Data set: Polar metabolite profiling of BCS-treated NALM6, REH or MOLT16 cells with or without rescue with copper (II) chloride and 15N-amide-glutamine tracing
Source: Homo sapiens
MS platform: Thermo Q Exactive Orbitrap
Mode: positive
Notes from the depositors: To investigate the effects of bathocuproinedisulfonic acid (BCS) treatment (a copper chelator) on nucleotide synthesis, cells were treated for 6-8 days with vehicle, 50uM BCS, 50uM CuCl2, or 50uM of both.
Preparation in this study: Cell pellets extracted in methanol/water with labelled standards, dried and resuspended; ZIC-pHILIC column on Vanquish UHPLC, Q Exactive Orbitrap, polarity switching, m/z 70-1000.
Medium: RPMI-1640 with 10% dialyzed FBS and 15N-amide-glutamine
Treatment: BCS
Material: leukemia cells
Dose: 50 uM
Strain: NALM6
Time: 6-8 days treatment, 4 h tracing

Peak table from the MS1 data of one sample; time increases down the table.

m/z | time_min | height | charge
213.059 | 2.97 | 1.1e5 | -
294.115 | 2.97 | 9.6e4 | -
435.315 | 2.97 | 8.5e4 | -
103.058 | 2.97 | 8.2e4 | -
188.128 | 3.00 | 6.2e5 | -
200.056 | 3.00 | 5.7e5 | -
363.024 | 3.00 | 2.5e5 | -
358.069 | 3.00 | 1.1e5 | -
90.055 | 3.00 | 8.9e4 | -
142.123 | 3.02 | 5.7e5 | -
202.180 | 3.02 | 1.1e5 | -
194.045 | 3.02 | 1.1e5 | -
112.039 | 3.02 | 1.1e5 | -
123.040 | 3.02 | 1.0e5 | -
702.535 | 3.02 | 1.0e5 | -
114.055 | 3.05 | 2.5e5 | -
554.105 | 3.05 | 2.3e5 | -
153.091 | 3.05 | 2.0e5 | -
125.096 | 3.05 | 1.5e5 | -
234.076 | 3.05 | 1.0e5 | -
761.987 | 3.05 | 9.4e4 | -
185.045 | 3.05 | 7.3e4 | -
409.014 | 3.05 | 7.0e4 | -
227.175 | 3.05 | 6.4e4 | -
271.091 | 3.07 | 3.9e5 | -
124.112 | 3.07 | 2.6e5 | -
396.084 | 3.07 | 1.8e5 | -
721.503 | 3.07 | 1.3e5 | -
152.107 | 3.07 | 1.1e5 | -
168.011 | 3.07 | 9.1e4 | -
296.059 | 3.07 | 9.0e4 | -
518.257 | 3.07 | 7.1e4 | -
253.127 | 3.10 | 8.8e4 | -
268.959 | 3.10 | 8.7e4 | -
198.076 | 3.10 | 8.4e4 | -
211.071 | 3.10 | 7.5e4 | -
132.066 | 3.12 | 4.0e5 | -
218.083 | 3.12 | 1.1e5 | -
352.058 | 3.12 | 9.1e4 | -
448.232 | 3.12 | 7.6e4 | -
184.133 | 3.12 | 5.8e4 | -
148.097 | 3.15 | 1.3e5 | -
326.105 | 3.15 | 8.2e4 | -
340.112 | 3.19 | 1.5e5 | -
164.067 | 3.19 | 1.0e5 | -
216.086 | 3.19 | 8.6e4 | -
161.165 | 3.19 | 7.3e4 | -
154.098 | 3.22 | 7.9e5 | -
122.071 | 3.22 | 7.2e5 | -
163.098 | 3.22 | 6.7e5 | -
110.071 | 3.22 | 6.5e5 | -
97.076 | 3.22 | 6.4e5 | -
170.093 | 3.22 | 6.1e5 | -
138.066 | 3.22 | 4.9e5 | -
152.082 | 3.22 | 4.7e5 | -
125.082 | 3.22 | 4.6e5 | -
190.108 | 3.22 | 4.3e5 | -
167.093 | 3.22 | 4.0e5 | -
126.066 | 3.22 | 3.8e5 | -
188.093 | 3.22 | 3.4e5 | -
148.087 | 3.22 | 3.3e5 | -
164.082 | 3.22 | 3.2e5 | -
139.087 | 3.22 | 3.1e5 | -
138.103 | 3.22 | 2.9e5 | -
180.088 | 3.22 | 2.4e5 | -
99.055 | 3.22 | 2.3e5 | -
182.093 | 3.22 | 2.3e5 | -
204.123 | 3.22 | 2.2e5 | -
196.108 | 3.22 | 1.8e5 | -
194.092 | 3.22 | 1.8e5 | -
89.071 | 3.22 | 1.6e5 | -
129.102 | 3.22 | 1.6e5 | -
227.103 | 3.22 | 1.3e5 | -
266.112 | 3.22 | 1.1e5 | -
147.077 | 3.22 | 1.1e5 | -
239.102 | 3.22 | 1.0e5 | -
126.055 | 3.24 | 2.4e5 | -
103.087 | 3.24 | 2.0e5 | -
277.218 | 3.24 | 1.2e5 | -
681.478 | 3.24 | 7.8e4 | -
193.144 | 3.24 | 6.5e4 | -
217.070 | 3.27 | 9.2e4 | -
498.879 | 3.29 | 2.7e5 | -
303.070 | 3.29 | 1.6e5 | -
297.133 | 3.29 | 8.3e4 | -
315.173 | 3.29 | 6.9e4 | -
311.086 | 3.32 | 1.3e5 | -
297.107 | 3.32 | 8.9e4 | -
207.074 | 3.34 | 3.9e5 | -
316.064 | 3.34 | 1.7e5 | -
218.066 | 3.34 | 1.1e5 | -
158.118 | 3.34 | 9.2e4 | -
159.076 | 3.37 | 4.4e5 | -
373.122 | 3.37 | 2.9e5 | -
243.111 | 3.37 | 2.1e5 | -
329.096 | 3.37 | 1.5e5 | -
484.901 | 3.37 | 1.4e5 | -
84.620 | 3.37 | 1.4e5 | -
483.907 | 3.37 | 1.3e5 | -
594.041 | 3.37 | 1.2e5 | -
272.059 | 3.37 | 7.2e4 | -
798.593 | 3.37 | 6.7e4 | -
193.122 | 3.37 | 6.3e4 | -
211.089 | 3.37 | 6.0e4 | -
306.080 | 3.39 | 5.3e5 | -
142.050 | 3.39 | 2.9e5 | -
222.097 | 3.39 | 2.2e5 | -
245.065 | 3.39 | 9.7e4 | -
187.071 | 3.39 | 9.6e4 | -
289.064 | 3.39 | 8.0e4 | -
926.820 | 3.39 | 7.7e4 | -
119.060 | 3.39 | 6.9e4 | -
776.550 | 3.39 | 6.4e4 | -
910.846 | 3.42 | 4.3e5 | -
186.089 | 3.42 | 1.6e5 | -
260.075 | 3.42 | 9.6e4 | -
184.061 | 3.42 | 9.0e4 | -
146.118 | 3.42 | 6.6e4 | -
288.070 | 3.44 | 5.4e5 | 1
152.071 | 3.44 | 3.9e5 | -
311.170 | 3.44 | 3.7e5 | -
100.039 | 3.44 | 2.1e5 | -
169.061 | 3.44 | 8.2e4 | -
472.915 | 3.44 | 8.2e4 | -
253.081 | 3.44 | 7.8e4 | -
302.105 | 3.44 | 7.8e4 | -
470.067 | 3.46 | 1.2e5 | -
271.044 | 3.46 | 9.8e4 | -
193.078 | 3.46 | 8.5e4 | -
422.976 | 3.46 | 8.1e4 | -
232.154 | 3.49 | 2.1e5 | -
911.848 | 3.49 | 1.8e5 | 1
668.012 | 3.49 | 1.3e5 | -
128.071 | 3.49 | 1.3e5 | -
442.912 | 3.49 | 1.1e5 | -
136.063 | 3.49 | 1.1e5 | -
118.123 | 3.49 | 1.0e5 | -
134.060 | 3.49 | 9.6e4 | -
900.855 | 3.49 | 8.3e4 | -
121.040 | 3.49 | 8.3e4 | -
811.664 | 3.49 | 8.0e4 | -
702.538 | 3.49 | 6.6e4 | -
482.905 | 3.51 | 6.3e5 | -
894.846 | 3.51 | 2.3e5 | -
881.871 | 3.51 | 2.1e5 | 1
124.039 | 3.51 | 1.9e5 | -
599.056 | 3.51 | 1.5e5 | -
113.074 | 3.51 | 1.3e5 | -
548.011 | 3.51 | 1.2e5 | -
114.068 | 3.51 | 1.1e5 | -
234.011 | 3.51 | 1.0e5 | -
896.845 | 3.51 | 9.8e4 | -
97.652 | 3.51 | 7.9e4 | -
144.066 | 3.54 | 2.0e5 | -
269.045 | 3.56 | 6.1e5 | -
905.891 | 3.56 | 3.9e5 | 1
150.055 | 3.56 | 2.0e5 | -
157.030 | 3.56 | 1.1e5 | -
150.076 | 3.56 | 1.1e5 | -
175.090 | 3.56 | 8.1e4 | -
216.195 | 3.56 | 6.0e4 | -
279.057 | 3.59 | 4.0e5 | -
235.007 | 3.59 | 4.0e5 | -
164.055 | 3.59 | 2.4e5 | -
111.055 | 3.59 | 2.2e5 | -
115.039 | 3.59 | 1.6e5 | -
572.008 | 3.59 | 1.6e5 | -
182.066 | 3.59 | 1.5e5 | -
268.049 | 3.59 | 1.3e5 | -
209.102 | 3.59 | 1.2e5 | -
895.850 | 3.59 | 1.1e5 | -
681.478 | 3.59 | 9.1e4 | -
97.102 | 3.59 | 8.3e4 | -
667.009 | 3.61 | 4.2e5 | -
199.027 | 3.61 | 2.5e5 | -
359.107 | 3.61 | 2.5e5 | -
523.956 | 3.61 | 2.0e5 | -
532.015 | 3.61 | 1.6e5 | -
252.033 | 3.61 | 1.1e5 | -
201.024 | 3.61 | 9.1e4 | -
155.107 | 3.61 | 8.7e4 | -
481.941 | 3.61 | 6.6e4 | -
127.087 | 3.64 | 5.7e5 | -
103.087 | 3.64 | 2.4e5 | -
156.077 | 3.64 | 1.7e5 | -
300.117 | 3.64 | 1.7e5 | -
165.066 | 3.64 | 1.4e5 | -
154.098 | 3.64 | 1.4e5 | -
150.103 | 3.64 | 1.3e5 | -
149.082 | 3.64 | 1.1e5 | -
148.087 | 3.64 | 1.0e5 | -
131.082 | 3.64 | 9.2e4 | -
475.012 | 3.64 | 6.9e4 | -
174.076 | 3.66 | 4.9e5 | -
186.076 | 3.66 | 4.7e5 | -
270.314 | 3.66 | 1.7e5 | -
262.091 | 3.66 | 1.6e5 | -
685.015 | 3.66 | 1.1e5 | -
127.050 | 3.66 | 1.1e5 | -
156.102 | 3.66 | 9.6e4 | -
